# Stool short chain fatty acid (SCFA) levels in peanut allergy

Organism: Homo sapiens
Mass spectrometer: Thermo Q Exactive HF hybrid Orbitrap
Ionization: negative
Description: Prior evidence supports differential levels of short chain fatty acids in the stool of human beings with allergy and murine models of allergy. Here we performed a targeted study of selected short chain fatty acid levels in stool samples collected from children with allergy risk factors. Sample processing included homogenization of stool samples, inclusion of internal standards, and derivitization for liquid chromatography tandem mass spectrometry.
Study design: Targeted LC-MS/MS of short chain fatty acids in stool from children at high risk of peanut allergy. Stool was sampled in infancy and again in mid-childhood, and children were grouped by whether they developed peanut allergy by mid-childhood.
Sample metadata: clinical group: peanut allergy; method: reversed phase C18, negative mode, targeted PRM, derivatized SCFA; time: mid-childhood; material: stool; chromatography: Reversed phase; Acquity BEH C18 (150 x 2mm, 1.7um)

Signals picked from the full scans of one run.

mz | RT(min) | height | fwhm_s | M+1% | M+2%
339.127 | 7.89 | 7.2e3 | 12 | - | -
202.918 | 7.89 | 5.8e3 | 28 | - | -
343.090 | 7.90 | 2.0e4 | 3 | - | -
316.071 | 7.90 | 1.1e4 | 3 | - | -
235.862 | 7.90 | 9.5e3 | 6 | - | -
411.855 | 7.90 | 5.8e3 | 23 | - | -
306.938 | 7.90 | 5.7e3 | 6 | - | -
242.875 | 7.90 | 6.8e3 | 6 | - | -
376.985 | 7.90 | 6.1e3 | 2 | - | -
226.901 | 7.90 | 5.2e3 | 4 | - | -
305.126 | 7.91 | 1.2e4 | 2 | - | -
362.173 | 7.91 | 1.1e4 | 2 | - | -
222.906 | 7.91 | 5.4e3 | 4 | - | -
330.899 | 7.91 | 1.2e4 | 66 | - | -
488.829 | 7.91 | 6.2e3 | 47 | - | -
283.101 | 7.91 | 6.1e3 | 9 | - | -
295.905 | 7.91 | 5.4e3 | 4 | - | -
328.131 | 7.92 | 8.7e3 | 5 | - | -
159.893 | 7.92 | 7.6e3 | 37 | - | -
255.124 | 7.92 | 5.1e3 | 3 | - | -
360.858 | 7.93 | 5.0e3 | 4 | - | -
180.930 | 7.93 | 7.3e3 | 3 | - | -
294.986 | 7.93 | 7.3e3 | 9 | - | -
395.115 | 7.93 | 6.1e3 | 7 | - | -
433.837 | 7.93 | 5.0e3 | 8 | - | -
247.084 | 7.93 | 9.2e3 | 3 | - | -
168.029 | 7.93 | 8.7e3 | 25 | - | -
293.089 | 7.93 | 8.3e3 | 3 | - | -
265.148 | 7.94 | 7.3e3 | 26 | - | -
291.083 | 7.94 | 6.2e3 | 10 | - | -
232.764 | 7.94 | 5.0e3 | 15 | - | -
235.862 | 7.94 | 7.1e3 | 3 | - | -
182.896 | 7.94 | 5.4e3 | 4 | - | -
411.855 | 7.94 | 5.0e3 | 5 | - | -
321.067 | 7.95 | 2.0e4 | 3 | - | -
359.114 | 7.95 | 1.8e4 | 3 | - | -
223.091 | 7.95 | 1.4e4 | 4 | - | -
349.085 | 7.95 | 1.2e4 | 3 | - | -
376.104 | 7.95 | 1.2e4 | 3 | - | -
341.107 | 7.95 | 8.6e3 | 13 | - | -
